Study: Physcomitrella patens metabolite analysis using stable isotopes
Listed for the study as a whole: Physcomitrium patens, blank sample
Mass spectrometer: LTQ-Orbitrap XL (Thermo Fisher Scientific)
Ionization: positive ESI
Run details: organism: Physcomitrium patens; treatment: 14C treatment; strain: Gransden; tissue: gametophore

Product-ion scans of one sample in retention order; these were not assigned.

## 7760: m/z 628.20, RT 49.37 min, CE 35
strong (>30%): 223.09 370.97 444.92 592.74
medium (5-30%): 191.11 207.08 355.15 609.66
weak (<5%): 224.95 239.96 240.72 267.02 296.97 388.57 429.07 592.11 608.61 610.49

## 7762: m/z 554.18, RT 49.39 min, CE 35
strong (>30%): 371.13 535.42 536.24
medium (5-30%): 184.10 283.41 296.97 311.38 355.13 370.51 461.46 491.28 508.36 509.26 518.38 519.09 537.09
weak (<5%): 205.35 505.39

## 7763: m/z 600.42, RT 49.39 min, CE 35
strong (>30%): 221.16 415.24 419.46 442.24 508.51 520.34 582.45
medium (5-30%): 234.20 247.22 352.21 387.32 391.38 392.39 440.36 507.65 521.51 581.47 585.36

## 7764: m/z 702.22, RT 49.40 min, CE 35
strong (>30%): 371.13 429.05 444.94 666.73
medium (5-30%): 207.13 223.07 267.06 281.13 296.92 341.03 355.04 518.83 665.20 666.06 683.85 684.81
weak (<5%): 314.24 650.86

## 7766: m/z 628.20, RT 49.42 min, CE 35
strong (>30%): 223.20 370.95 444.90
medium (5-30%): 207.09 240.51 355.04 388.50 592.06 592.74 609.26 610.30
weak (<5%): 191.03 224.96 267.16 281.10 297.12 429.02 608.10

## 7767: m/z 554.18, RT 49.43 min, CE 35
strong (>30%): 371.05 535.47 536.48
medium (5-30%): 184.30 199.33 255.32 283.20 296.17 311.52 355.04 461.58 462.27 491.34 509.12 518.41 519.02 522.19 534.35

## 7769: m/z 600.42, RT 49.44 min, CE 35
strong (>30%): 221.12 391.35 415.34 419.34 442.33 508.41 520.34 582.38
medium (5-30%): 222.29 234.29 247.40 299.34 325.28 352.42 392.31 507.30 581.39 585.46

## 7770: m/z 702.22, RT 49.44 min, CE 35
strong (>30%): 371.03 429.05 444.94 666.18 666.84
medium (5-30%): 207.12 223.25 267.15 281.16 296.93 314.54 341.04 355.11 682.85 683.57 684.44 685.29
weak (<5%): 655.74

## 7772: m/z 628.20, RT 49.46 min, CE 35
strong (>30%): 223.06 371.01 445.00 592.68
medium (5-30%): 207.10 355.08 591.84 610.09
weak (<5%): 191.08 239.78 240.58 267.08 281.19 297.04 388.78 429.10 608.56 609.33

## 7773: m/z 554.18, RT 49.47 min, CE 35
strong (>30%): 371.03 518.82 535.43 536.37
medium (5-30%): 184.20 241.18 296.60 311.44 355.25 398.43 473.12 491.22 508.83 517.69 537.32
weak (<5%): 363.48 462.56 477.45

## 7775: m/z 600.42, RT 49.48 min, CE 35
strong (>30%): 221.15 415.33 419.34 442.33 508.40 520.19 581.60 582.46
medium (5-30%): 234.23 247.30 287.35 352.21 387.21 391.39 428.27 440.33 507.54 585.67

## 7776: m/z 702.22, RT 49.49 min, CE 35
strong (>30%): 371.14 428.96 445.02 666.61
medium (5-30%): 207.02 223.12 267.14 281.12 296.96 341.05 355.16 370.53 518.73 650.64 665.77 683.61 684.42 685.16

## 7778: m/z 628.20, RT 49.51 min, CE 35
strong (>30%): 223.09 370.99 445.07
medium (5-30%): 191.05 207.06 240.63 355.09 388.57 444.43 592.25 592.87 609.16 610.30
weak (<5%): 267.10 281.19 296.97 429.02 591.57

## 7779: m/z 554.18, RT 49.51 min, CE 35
strong (>30%): 370.92 535.52 536.38
medium (5-30%): 354.46 509.26 518.92
weak (<5%): 199.15 227.20 255.06 311.35 355.26 413.34 461.63 472.93 491.10 508.48 517.28 534.31

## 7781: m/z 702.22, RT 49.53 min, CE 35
strong (>30%): 371.00 428.98 444.92 666.65
medium (5-30%): 223.04 265.05 267.13 281.17 296.98 314.46 341.05 355.16 518.81 656.12 665.83 683.16 683.80
weak (<5%): 462.34

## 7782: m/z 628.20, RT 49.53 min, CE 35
strong (>30%): 207.03 356.10 370.94 372.01 445.91 593.76 611.17
medium (5-30%): 208.23 223.07 224.06 268.13 355.06 444.92 547.46 565.22 592.99 610.16 611.84

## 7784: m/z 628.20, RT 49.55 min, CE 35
strong (>30%): 223.07 370.99 444.93 592.77
medium (5-30%): 191.07 207.08 240.34 355.05 591.99 609.23 610.27
weak (<5%): 225.04 241.03 267.14 281.14 296.97 388.60 429.10

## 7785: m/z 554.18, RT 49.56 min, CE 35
strong (>30%): 370.95 535.50 536.32
medium (5-30%): 223.00 255.39 283.29 306.67 311.40 327.25 354.78 472.88 480.23 491.06 505.56 509.26 518.04 519.09 537.02

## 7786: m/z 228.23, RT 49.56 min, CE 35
strong (>30%): 88.02 102.15 116.11
medium (5-30%): 71.15 74.12 85.01 97.11 100.13 130.24 144.25 158.20 172.28 186.22 228.32
weak (<5%): 69.09 83.00 95.17 135.07

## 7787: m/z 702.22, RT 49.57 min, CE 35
strong (>30%): 370.91 429.05 444.89 666.50
medium (5-30%): 207.16 223.11 267.09 281.12 296.48 297.13 341.16 355.08 518.88 650.53 665.66 683.11 684.18 685.28

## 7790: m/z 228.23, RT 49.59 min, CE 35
strong (>30%): 88.05 102.07 116.17
medium (5-30%): 70.97 74.05 85.02 103.06 130.12 144.17 158.27 172.28 186.29 209.34 210.33 211.27 228.36
weak (<5%): 97.11 100.16

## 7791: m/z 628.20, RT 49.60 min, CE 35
strong (>30%): 223.10 355.03 371.05 444.98 592.67
medium (5-30%): 191.16 207.11 267.07 608.68 609.59 610.47
weak (<5%): 240.53 281.15 297.12 375.27 388.71 428.94 591.69

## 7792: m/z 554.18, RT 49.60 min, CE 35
strong (>30%): 371.08 535.44 536.34
medium (5-30%): 184.10 311.50 355.21 490.63 491.41 508.55 509.27 518.34 518.97
weak (<5%): 461.69 473.09 504.60 507.39 534.33 537.35

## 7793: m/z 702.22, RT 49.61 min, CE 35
strong (>30%): 355.14 370.95 428.94 445.01 666.65
medium (5-30%): 207.11 223.08 267.14 281.14 296.94 341.05 462.54 502.95 518.43 665.64 683.22 684.18 685.21

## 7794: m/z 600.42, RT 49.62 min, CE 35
strong (>30%): 221.14 415.40 419.31 442.26 508.32 520.26 581.46 582.72
medium (5-30%): 234.31 247.34 299.26 352.27 391.30 392.22 428.36 440.46 507.48 585.61

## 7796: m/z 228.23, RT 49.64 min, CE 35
strong (>30%): 88.04 102.07 116.08
medium (5-30%): 71.15 74.14 83.08 85.16 95.10 97.25 100.17 130.12 144.17 158.16 172.26 186.25 228.28
weak (<5%): 103.18 109.10

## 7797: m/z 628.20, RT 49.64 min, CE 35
strong (>30%): 223.14 355.16 370.91 444.90 592.76
medium (5-30%): 191.11 207.17 267.09 592.09 609.29 610.17
weak (<5%): 240.45 281.12 374.97 429.10 521.55 564.35 608.02

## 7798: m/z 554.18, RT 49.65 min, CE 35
strong (>30%): 371.06 535.43 536.40
medium (5-30%): 355.05 490.88 491.67 508.66 518.89
weak (<5%): 185.19 198.79 297.12 311.31 325.51 460.70 473.24 507.89 509.40 534.44

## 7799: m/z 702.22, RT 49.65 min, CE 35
strong (>30%): 371.03 429.03 444.93 666.73
medium (5-30%): 223.08 267.08 281.16 297.01 341.13 355.04 444.29 518.94 650.38 665.89 683.24 684.37
weak (<5%): 207.11 685.29

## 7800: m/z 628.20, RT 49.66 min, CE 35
strong (>30%): 207.11 223.09 355.13 356.06 370.90 371.93 445.94 593.57 610.24 611.26
medium (5-30%): 224.18 266.88 415.04 430.25 444.71 547.44 565.26 583.27

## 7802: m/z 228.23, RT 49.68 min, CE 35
strong (>30%): 88.07 102.06 116.08
medium (5-30%): 69.07 70.99 74.08 82.90 85.14 97.09 100.16 130.21 144.16 158.10 172.20 186.20 228.34
weak (<5%): 95.05 103.18

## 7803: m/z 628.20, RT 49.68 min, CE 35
strong (>30%): 223.17 355.13 370.91 592.76
medium (5-30%): 191.10 207.15 267.09 429.02 445.00 591.89 608.78 609.57 610.32
weak (<5%): 240.63 297.00 375.25 444.35 564.25

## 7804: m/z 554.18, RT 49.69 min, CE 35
strong (>30%): 371.05 535.36 536.35
medium (5-30%): 311.36 355.22 490.86 508.75 509.47 518.81
weak (<5%): 184.22 206.94 267.07 445.04 450.83 461.36 462.49 491.56 522.29

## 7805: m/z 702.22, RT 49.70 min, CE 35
strong (>30%): 370.89 429.04 444.92 666.57
medium (5-30%): 207.18 223.14 267.15 281.11 296.90 341.13 355.17 650.75 665.60 683.53 684.25 685.09
weak (<5%): 314.88 656.32

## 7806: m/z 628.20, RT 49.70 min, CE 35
strong (>30%): 223.12 356.15 371.07 372.03 445.94 593.74 610.41 611.26
medium (5-30%): 207.13 208.10 224.15 268.32 355.10 375.41 415.33 445.21 564.99 583.05

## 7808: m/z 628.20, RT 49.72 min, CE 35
strong (>30%): 223.08 371.00 444.95 592.72
medium (5-30%): 191.14 207.09 355.19 592.01 609.21 610.23
weak (<5%): 240.11 240.80 267.14 281.12 296.94 388.65 429.03 535.17

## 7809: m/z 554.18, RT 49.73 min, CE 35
strong (>30%): 371.03 518.83 535.44 536.30
medium (5-30%): 209.07 355.11 491.31 508.19 509.21
weak (<5%): 255.12 287.20 295.26 310.84 320.39 423.22 444.57 473.39 480.13

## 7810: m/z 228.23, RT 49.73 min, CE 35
strong (>30%): 88.04 102.08 116.11
medium (5-30%): 71.12 74.13 85.01 95.12 97.03 100.08 130.18 144.29 158.20 172.30 175.22 186.23 193.23 210.11 211.17

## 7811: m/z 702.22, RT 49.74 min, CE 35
strong (>30%): 355.15 371.01 429.00 444.96 666.54
medium (5-30%): 207.12 223.07 267.09 281.07 296.97 314.65 341.09 444.30 519.00 650.41 665.63 683.97 685.37

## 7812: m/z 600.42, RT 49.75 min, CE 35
strong (>30%): 221.21 391.39 415.19 419.40 442.28 508.44 520.29 582.56 585.48
medium (5-30%): 208.20 247.28 352.22 387.23 392.46 440.37 454.13 507.58 581.59

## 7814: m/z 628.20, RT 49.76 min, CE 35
strong (>30%): 223.04 370.97 445.08 592.68
medium (5-30%): 207.05 240.51 355.10 388.73 592.01
weak (<5%): 191.09 267.04 281.01 297.00 428.97 444.43 609.08 609.79 610.44

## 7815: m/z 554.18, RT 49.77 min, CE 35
strong (>30%): 370.95 518.79 535.46 536.33
medium (5-30%): 222.95 297.42 355.15 461.41 462.27 479.31 491.29 507.80 509.08 517.48 537.06
weak (<5%): 377.22 480.25 521.98

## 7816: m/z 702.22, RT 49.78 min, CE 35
strong (>30%): 355.11 371.12 428.98 445.00 666.28
medium (5-30%): 207.12 223.07 267.11 281.12 297.01 341.03 518.69 650.56 665.27 666.91 683.52 684.42 685.24

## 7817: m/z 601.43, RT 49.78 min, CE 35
strong (>30%): 221.13 509.24 583.44
medium (5-30%): 209.22 222.25 287.22 391.54 392.38 393.36 415.21 419.33 420.39 442.32 443.41 491.36 521.16 565.47 582.75

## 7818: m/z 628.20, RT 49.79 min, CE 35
strong (>30%): 222.98 355.12 356.12 370.92 372.05 445.92 593.87 610.48 611.33
medium (5-30%): 207.07 208.20 224.07 415.15 444.76 565.24 583.29 591.97 593.18

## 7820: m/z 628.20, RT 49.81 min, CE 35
strong (>30%): 223.09 355.14 371.02 444.94 592.73
medium (5-30%): 207.06 296.98 592.04 609.40
weak (<5%): 191.14 225.02 240.72 267.09 281.04 388.74 429.14 608.34 610.33

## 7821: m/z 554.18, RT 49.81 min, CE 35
strong (>30%): 371.14 535.44 536.37
medium (5-30%): 203.32 353.43 355.17 370.48 462.39 473.46 491.22 508.16 509.21 518.18 519.00
weak (<5%): 213.25 507.12 523.22 537.37

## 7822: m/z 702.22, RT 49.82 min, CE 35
strong (>30%): 355.18 370.94 428.95 444.92 666.54
medium (5-30%): 207.05 223.08 267.11 281.10 296.95 314.58 341.17 518.89 665.43 683.86 684.72 685.36
weak (<5%): 650.15

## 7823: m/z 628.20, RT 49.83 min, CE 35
strong (>30%): 223.04 224.18 355.10 356.04 370.99 371.99 445.80 593.67 610.41 611.07 611.69
medium (5-30%): 206.95 415.19 429.11 444.65 565.50 583.28 592.64

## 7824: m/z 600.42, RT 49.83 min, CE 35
strong (>30%): 221.12 415.31 419.25 442.41 508.44 520.45 581.53 582.48
medium (5-30%): 234.18 247.20 299.39 352.28 391.34 392.40 402.35 507.53 519.83 585.38

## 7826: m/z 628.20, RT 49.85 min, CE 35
strong (>30%): 223.18 370.94 444.97 592.83
medium (5-30%): 191.10 207.11 355.13 591.82 610.18
weak (<5%): 225.09 240.15 240.81 281.15 297.06 388.60 444.35 608.87 609.48

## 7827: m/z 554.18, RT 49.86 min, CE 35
strong (>30%): 370.93 536.22
medium (5-30%): 444.38 461.50 462.49 491.47 508.59 509.44 518.77 523.06 535.26
weak (<5%): 281.24 315.28 355.32 425.67 517.70 534.44 537.30

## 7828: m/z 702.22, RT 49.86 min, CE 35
strong (>30%): 370.94 429.01 444.99 666.59
medium (5-30%): 207.11 223.04 267.07 281.06 296.97 314.43 341.08 355.07 519.05 650.33 665.90 683.10 683.92 685.15

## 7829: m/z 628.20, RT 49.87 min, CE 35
strong (>30%): 371.02 372.04 445.87 593.67 610.56
medium (5-30%): 207.12 223.07 224.09 241.13 355.31 356.20 388.89 444.83 547.80 564.79 583.18 592.99 611.36

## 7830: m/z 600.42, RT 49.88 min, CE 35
strong (>30%): 221.27 415.17 419.30 442.31 508.35 519.79 520.43 582.46
medium (5-30%): 220.66 234.23 247.28 299.33 325.26 391.43 392.48 507.48 581.39 585.41

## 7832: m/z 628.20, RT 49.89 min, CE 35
strong (>30%): 223.17 370.95 444.95 592.75
medium (5-30%): 191.11 207.13 355.14 591.99 609.35 610.24
weak (<5%): 224.98 240.08 240.88 267.06 281.17 297.10 388.71 608.30

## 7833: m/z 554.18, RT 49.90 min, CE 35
strong (>30%): 370.93 535.59 536.50
medium (5-30%): 461.46 462.41 491.07 509.11 518.92
weak (<5%): 222.77 355.22 371.83 425.52 444.38 473.08 493.74 507.76 517.66 537.27

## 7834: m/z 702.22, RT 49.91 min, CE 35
strong (>30%): 355.20 370.93 429.06 444.96 666.55
medium (5-30%): 207.15 223.05 267.03 281.13 296.94 314.74 341.06 665.73 682.82 683.76 684.96
weak (<5%): 518.60 656.29

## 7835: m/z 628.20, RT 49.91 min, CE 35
strong (>30%): 355.08 356.08 371.00 371.93 593.64 611.29
medium (5-30%): 207.17 208.25 223.03 224.09 267.11 429.11 445.04 446.02 547.29 565.24 609.62 610.60

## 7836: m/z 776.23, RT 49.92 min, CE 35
strong (>30%): 281.06 370.93 429.01 502.81 740.59
medium (5-30%): 249.12 265.10 267.18 296.97 298.74 341.13 355.15 444.90 518.79 712.46 715.22 739.82 759.20

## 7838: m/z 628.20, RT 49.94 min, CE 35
strong (>30%): 223.18 370.94 445.02 592.69
medium (5-30%): 207.13 240.53 355.08 388.60 609.53 610.34
weak (<5%): 191.10 266.98 281.14 297.02 429.10 444.39 591.85 608.63

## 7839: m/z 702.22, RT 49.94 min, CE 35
strong (>30%): 355.04 371.12 429.01 445.04 666.47
medium (5-30%): 207.13 222.98 249.11 267.13 281.10 296.94 341.13 444.43 518.82 665.65 683.11 683.92 685.10

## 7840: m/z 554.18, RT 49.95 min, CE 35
strong (>30%): 371.13 518.81 535.48 536.40
medium (5-30%): 355.09 370.49 461.20 462.52 473.43 480.47 491.05 508.73 509.35 517.45 534.82
weak (<5%): 341.19 425.37 443.50

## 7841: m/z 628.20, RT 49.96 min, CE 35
strong (>30%): 223.08 356.08 370.97 372.01 446.04 593.54 610.81
medium (5-30%): 191.12 207.13 208.10 224.02 268.10 355.13 444.98 565.40 583.02 609.78 611.75

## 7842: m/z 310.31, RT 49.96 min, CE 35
strong (>30%): 275.31 293.30
medium (5-30%): 135.18 149.22 163.24 177.15 191.25 212.30 240.36
weak (<5%): 109.17 111.20 156.07 184.32 198.36 205.27 219.29 226.33 254.28

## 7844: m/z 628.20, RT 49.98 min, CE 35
strong (>30%): 223.17 371.00 444.91 592.68
medium (5-30%): 207.13 240.71 355.08 610.25
weak (<5%): 191.13 209.17 224.93 267.13 281.19 297.07 388.55 591.72 608.55 609.32

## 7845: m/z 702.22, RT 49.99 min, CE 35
strong (>30%): 371.11 429.12 445.01 666.07 666.82
medium (5-30%): 207.10 223.05 267.12 281.14 297.03 314.84 341.08 355.19 370.49 682.93 683.56 684.29 685.28

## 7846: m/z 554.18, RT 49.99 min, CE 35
strong (>30%): 370.97 535.43 536.38
medium (5-30%): 355.00 461.43 462.40 473.39 491.47 508.24 509.34 518.77
weak (<5%): 406.84 429.05 433.39 481.41 490.74 507.21 537.28

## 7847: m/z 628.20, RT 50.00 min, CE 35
strong (>30%): 223.08 355.08 356.14 370.95 371.95 446.10 593.67 610.38 611.32
medium (5-30%): 207.34 208.28 224.10 268.07 445.19 547.29 565.26 583.26 592.63

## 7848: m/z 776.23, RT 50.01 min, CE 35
strong (>30%): 281.09 355.07 370.98 429.02 445.03 502.85 740.47
medium (5-30%): 249.08 250.92 266.93 325.05 341.10 388.64 518.93 613.64 739.48 757.45 758.68

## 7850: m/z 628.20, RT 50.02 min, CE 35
strong (>30%): 223.09 371.00 444.94 592.68
medium (5-30%): 207.09 355.15 609.43
weak (<5%): 191.09 240.67 267.12 281.07 296.98 388.10 388.80 428.99 591.91 608.57 610.30

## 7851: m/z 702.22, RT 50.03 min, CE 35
strong (>30%): 371.08 428.97 444.89 666.61
medium (5-30%): 207.17 223.19 250.99 266.97 281.11 297.04 341.09 355.11 519.02 655.25 665.87 682.98 683.92 685.13

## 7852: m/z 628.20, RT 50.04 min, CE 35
strong (>30%): 223.15 355.00 356.12 370.91 371.92 446.05 593.74 611.30
medium (5-30%): 207.18 208.18 224.09 267.07 268.24 444.84 565.28 593.07 597.28 609.84

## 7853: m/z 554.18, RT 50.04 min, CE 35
strong (>30%): 370.96 518.83 535.20 536.60
medium (5-30%): 355.27 443.27 461.45 462.26 490.09 491.21 508.26 509.23 535.84
weak (<5%): 311.41 473.53 494.32 522.38 523.37
